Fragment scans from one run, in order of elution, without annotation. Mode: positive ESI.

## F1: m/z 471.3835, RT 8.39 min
95.086 [51]
107.086 [25]
109.101 [49]
121.101 [29]
123.117 [27]
133.101 [23]
145.101 [22]
201.164 [57]
217.158 [77]
219.174 [100]

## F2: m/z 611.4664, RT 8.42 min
67.055 [38]
81.071 [62]
93.070 [45]
95.086 [57]
107.086 [44]
119.086 [45]
121.101 [42]
133.101 [49]
145.101 [55]
311.295 [100]

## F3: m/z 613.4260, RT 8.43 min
81.071 [53]
93.070 [71]
105.070 [75]
107.086 [53]
119.086 [92]
121.102 [61]
133.101 [77]
145.101 [100]
147.117 [47]
157.101 [58]

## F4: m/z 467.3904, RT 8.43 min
95.086 [55]
107.086 [35]
109.101 [100]
121.101 [43]
133.101 [45]
135.117 [37]
147.117 [32]
161.132 [30]
191.179 [39]
203.179 [34]

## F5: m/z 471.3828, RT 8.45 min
81.070 [49]
95.086 [100]
107.086 [51]
109.101 [85]
121.101 [72]
123.117 [56]
133.101 [44]
135.117 [47]
219.174 [71]
471.383 [50]

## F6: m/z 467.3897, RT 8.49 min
67.055 [22]
81.071 [14]
95.086 [16]
107.086 [10]
109.102 [100]
119.086 [9]
121.101 [9]
135.117 [10]
147.117 [9]
191.180 [11]

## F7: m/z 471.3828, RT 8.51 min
69.070 [40]
81.070 [41]
95.086 [100]
107.086 [42]
109.101 [92]
121.101 [53]
123.117 [59]
135.117 [41]
215.179 [43]
233.190 [42]

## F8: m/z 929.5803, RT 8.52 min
81.070 [3]
476.219 [3]
548.242 [8]
549.250 [100]
550.253 [19]
577.242 [4]
591.260 [6]
608.264 [37]
609.271 [86]
610.274 [18]

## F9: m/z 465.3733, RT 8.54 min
69.071 [41]
81.070 [57]
95.086 [93]
107.086 [56]
109.102 [67]
121.101 [71]
133.101 [44]
159.117 [52]
175.148 [42]
405.352 [100]

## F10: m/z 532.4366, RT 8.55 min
81.070 [23]
95.086 [41]
107.086 [28]
109.101 [25]
121.065 [20]
121.101 [51]
135.117 [33]
191.179 [100]
205.195 [32]
273.185 [28]

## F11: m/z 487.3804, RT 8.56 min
95.086 [47]
107.086 [44]
109.102 [38]
121.065 [32]
121.101 [88]
123.117 [27]
135.117 [49]
191.179 [100]
205.195 [33]
273.185 [27]

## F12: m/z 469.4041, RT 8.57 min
69.070 [40]
81.070 [56]
95.086 [100]
107.086 [58]
109.101 [92]
121.101 [64]
123.117 [51]
135.117 [65]
149.132 [54]
191.179 [86]

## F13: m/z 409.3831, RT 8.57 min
81.070 [62]
95.086 [98]
107.086 [41]
109.101 [100]
121.101 [54]
123.117 [52]
135.117 [50]
149.132 [57]
163.148 [39]
191.179 [46]

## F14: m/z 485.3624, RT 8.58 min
81.070 [29]
95.086 [41]
109.101 [39]
121.101 [37]
175.112 [41]
187.148 [29]
215.143 [100]
229.158 [36]
233.153 [28]
467.352 [87]

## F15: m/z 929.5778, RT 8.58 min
476.218 [3]
535.236 [3]
548.241 [9]
549.250 [100]
550.253 [21]
577.244 [4]
591.259 [5]
608.263 [37]
609.270 [88]
610.274 [20]

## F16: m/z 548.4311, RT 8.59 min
95.086 [62]
109.101 [50]
119.086 [46]
121.101 [52]
133.101 [40]
175.112 [39]
187.148 [44]
215.143 [100]
311.294 [47]
467.352 [51]

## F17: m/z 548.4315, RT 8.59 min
81.070 [57]
95.086 [66]
107.086 [44]
109.101 [58]
119.086 [48]
121.101 [54]
133.101 [43]
175.112 [45]
215.143 [89]
311.294 [100]

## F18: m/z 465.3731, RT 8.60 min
95.086 [100]
107.086 [65]
109.101 [88]
121.101 [81]
133.101 [57]
147.117 [57]
161.132 [60]
175.148 [66]
189.164 [52]
405.351 [82]

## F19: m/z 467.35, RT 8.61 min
81.070 [18]
95.086 [30]
109.101 [38]
119.086 [20]
121.101 [16]
123.117 [16]
213.127 [16]
215.143 [60]
337.252 [28]
467.352 [100]

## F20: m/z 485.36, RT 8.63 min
63.993 [38]
95.086 [62]
109.101 [60]
121.101 [42]
215.143 [100]
217.159 [74]
407.332 [81]
435.325 [39]
453.336 [45]
467.351 [76]

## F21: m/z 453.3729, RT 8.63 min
69.070 [47]
81.070 [44]
95.086 [100]
107.086 [60]
109.101 [87]
121.101 [66]
123.117 [51]
133.101 [49]
135.117 [53]
137.133 [42]

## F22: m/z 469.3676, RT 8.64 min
95.086 [18]
107.086 [9]
109.101 [15]
121.101 [10]
189.164 [14]
217.159 [100]
218.162 [10]
285.221 [16]
437.341 [11]
469.371 [15]

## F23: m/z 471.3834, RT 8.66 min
81.070 [32]
95.086 [68]
107.086 [76]
109.101 [63]
121.101 [65]
123.117 [59]
133.101 [32]
135.117 [39]
149.133 [30]
163.148 [100]

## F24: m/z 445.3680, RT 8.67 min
57.071 [61]
69.071 [46]
71.086 [45]
83.086 [31]
85.102 [27]
95.086 [28]
137.060 [100]
151.075 [38]
165.091 [33]
417.373 [37]

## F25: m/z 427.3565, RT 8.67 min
81.070 [39]
95.086 [100]
107.086 [51]
109.101 [83]
121.101 [66]
123.117 [38]
135.116 [39]
137.132 [69]
149.132 [35]
175.148 [28]

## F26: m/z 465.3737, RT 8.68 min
81.070 [38]
95.086 [67]
109.102 [64]
121.101 [51]
123.117 [38]
133.101 [46]
189.164 [60]
227.180 [39]
241.195 [35]
405.352 [100]

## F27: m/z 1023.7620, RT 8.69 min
445.343 [1]
505.364 [100]
506.368 [17]
523.375 [15]
524.379 [3]

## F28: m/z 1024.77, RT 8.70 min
445.345 [1]
505.366 [100]
506.369 [45]
507.372 [4]
523.376 [13]
524.380 [7]

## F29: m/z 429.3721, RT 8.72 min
57.070 [29]
69.070 [22]
71.086 [27]
81.070 [35]
95.086 [38]
109.101 [20]
163.111 [19]
165.091 [100]
175.111 [24]
429.372 [21]

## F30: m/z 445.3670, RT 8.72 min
57.071 [61]
69.070 [84]
71.086 [47]
81.070 [55]
83.086 [69]
95.086 [57]
97.101 [46]
109.101 [34]
139.075 [100]
165.091 [62]

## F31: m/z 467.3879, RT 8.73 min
95.086 [72]
107.086 [49]
109.102 [100]
119.086 [38]
121.101 [66]
133.101 [81]
135.117 [77]
147.117 [45]
189.164 [46]
191.180 [73]

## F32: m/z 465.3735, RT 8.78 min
95.086 [65]
109.101 [55]
121.101 [57]
123.117 [39]
133.101 [47]
159.117 [37]
189.164 [100]
199.148 [38]
337.289 [51]
405.351 [51]

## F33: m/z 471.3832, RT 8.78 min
81.070 [21]
95.086 [48]
109.101 [29]
123.117 [19]
137.132 [41]
175.148 [47]
243.211 [44]
411.362 [100]
412.365 [22]
439.357 [38]

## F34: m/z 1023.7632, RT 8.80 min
85.077 [1]
95.086 [1]
445.346 [1]
493.368 [1]
505.367 [100]
506.370 [17]
523.377 [16]
524.381 [3]

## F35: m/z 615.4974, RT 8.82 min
67.055 [58]
69.070 [44]
81.070 [89]
89.060 [100]
93.070 [43]
95.086 [86]
107.086 [41]
109.101 [45]
121.101 [46]
135.117 [37]

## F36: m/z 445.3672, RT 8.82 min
57.071 [28]
69.070 [28]
71.086 [20]
83.086 [23]
137.060 [33]
151.075 [21]
177.091 [33]
179.070 [100]
180.078 [37]
203.107 [20]

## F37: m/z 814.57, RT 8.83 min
435.255 [3]
447.218 [5]
461.233 [8]
462.237 [6]
507.277 [9]
508.279 [5]
534.262 [25]
535.270 [100]
536.273 [53]
537.276 [6]

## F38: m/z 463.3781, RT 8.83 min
57.071 [72]
69.070 [76]
71.050 [50]
83.086 [64]
95.086 [48]
97.101 [51]
125.060 [100]
127.039 [51]
137.060 [66]
177.091 [91]

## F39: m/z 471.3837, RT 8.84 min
81.070 [22]
95.086 [52]
109.101 [33]
123.117 [22]
137.132 [47]
175.148 [44]
177.163 [21]
243.210 [57]
411.361 [100]
439.356 [38]

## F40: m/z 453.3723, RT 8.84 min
81.070 [49]
95.086 [100]
109.101 [69]
121.101 [45]
123.117 [60]
137.132 [67]
145.101 [52]
191.179 [58]
205.122 [58]
393.351 [53]

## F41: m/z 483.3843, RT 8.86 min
89.060 [76]
95.086 [59]
107.086 [34]
109.101 [45]
121.101 [38]
135.117 [38]
189.164 [78]
215.179 [34]
387.289 [70]
483.378 [100]

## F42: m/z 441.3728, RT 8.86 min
69.070 [35]
81.070 [49]
95.086 [100]
107.086 [54]
109.101 [90]
121.101 [62]
123.117 [53]
133.101 [41]
135.117 [43]
137.132 [55]

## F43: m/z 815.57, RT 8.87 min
448.220 [5]
461.232 [4]
462.237 [9]
463.239 [4]
507.281 [6]
508.279 [9]
534.262 [12]
535.268 [71]
536.273 [100]
537.276 [33]

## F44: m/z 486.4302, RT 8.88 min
62.061 [100]
81.070 [5]
95.086 [14]
107.086 [6]
109.101 [15]
121.102 [5]
123.117 [8]
135.117 [6]
161.133 [5]
203.180 [9]

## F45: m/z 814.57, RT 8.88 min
447.216 [5]
448.219 [2]
461.233 [8]
462.237 [6]
507.278 [8]
508.279 [3]
534.263 [25]
535.270 [100]
536.273 [49]
537.277 [5]

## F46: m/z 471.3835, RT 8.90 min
95.086 [9]
123.081 [8]
189.164 [16]
217.159 [100]
218.162 [12]
219.174 [8]
343.263 [7]
421.346 [8]
439.357 [10]
471.384 [7]

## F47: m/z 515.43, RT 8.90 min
95.086 [5]
189.164 [9]
207.174 [7]
217.159 [100]
217.195 [5]
219.175 [10]
343.263 [7]
421.347 [13]
439.357 [24]
471.383 [40]

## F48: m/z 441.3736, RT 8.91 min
69.071 [34]
81.071 [53]
95.086 [100]
107.086 [52]
109.102 [98]
121.102 [59]
123.117 [51]
133.102 [40]
135.117 [51]
137.133 [57]

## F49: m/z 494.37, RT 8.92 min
57.071 [1]
81.071 [1]
89.060 [1]
101.071 [1]
107.086 [1]
109.102 [1]
494.370 [100]

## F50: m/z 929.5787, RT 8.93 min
515.246 [18]
531.240 [50]
548.241 [16]
549.250 [95]
550.254 [19]
559.234 [30]
591.260 [42]
608.264 [50]
609.271 [100]
610.274 [19]

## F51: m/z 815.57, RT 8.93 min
448.221 [4]
461.235 [5]
462.238 [9]
463.240 [4]
507.284 [4]
508.281 [9]
534.263 [12]
535.270 [69]
536.274 [100]
537.277 [31]

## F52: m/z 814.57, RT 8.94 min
435.254 [2]
447.218 [4]
461.234 [8]
462.237 [7]
507.278 [9]
508.279 [4]
534.263 [23]
535.270 [100]
536.274 [48]
537.277 [5]

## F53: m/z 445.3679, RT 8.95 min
57.071 [46]
69.071 [77]
71.086 [33]
81.070 [46]
83.086 [55]
95.086 [42]
97.102 [41]
109.101 [27]
139.075 [100]
165.091 [26]

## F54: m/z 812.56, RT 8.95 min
433.243 [1]
435.254 [2]
447.217 [6]
461.233 [14]
462.239 [4]
507.276 [9]
519.238 [2]
533.255 [3]
534.263 [34]
535.271 [100]

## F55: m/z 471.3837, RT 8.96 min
95.086 [12]
109.101 [10]
147.117 [8]
189.164 [16]
217.159 [100]
218.162 [11]
219.175 [8]
421.346 [7]
439.357 [9]
471.384 [7]

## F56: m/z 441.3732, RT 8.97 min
64.066 [51]
81.070 [55]
95.086 [100]
107.086 [57]
109.102 [84]
121.101 [63]
123.117 [50]
133.101 [48]
135.117 [42]
137.133 [45]

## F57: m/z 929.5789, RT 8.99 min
531.239 [18]
548.241 [10]
549.249 [64]
550.253 [16]
559.234 [10]
591.260 [33]
608.263 [45]
609.270 [100]
610.274 [21]
651.280 [11]

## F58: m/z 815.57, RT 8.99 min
448.220 [4]
461.233 [5]
462.236 [9]
463.240 [4]
507.283 [4]
508.280 [9]
534.262 [13]
535.268 [72]
536.273 [100]
537.276 [33]

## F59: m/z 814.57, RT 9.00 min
447.218 [4]
448.220 [2]
461.233 [8]
462.238 [6]
507.279 [8]
508.280 [4]
534.263 [23]
535.270 [100]
536.274 [49]
537.277 [5]

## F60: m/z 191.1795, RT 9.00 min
69.071 [28]
83.086 [17]
93.070 [23]
95.086 [79]
107.086 [45]
109.102 [38]
121.101 [92]
135.117 [73]
149.082 [23]
191.180 [100]

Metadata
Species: Euphorbiaceae
MS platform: Q-Exactive Plus
Preparation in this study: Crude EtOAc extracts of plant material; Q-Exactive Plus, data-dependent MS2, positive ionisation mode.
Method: Q-Exactive Plus, ddMS2, positive mode
Extract: ethyl acetate
Setting: New Caledonia
Material: plant crude extract
Project: New Caledonian Euphorbiaceae part1
MassIVE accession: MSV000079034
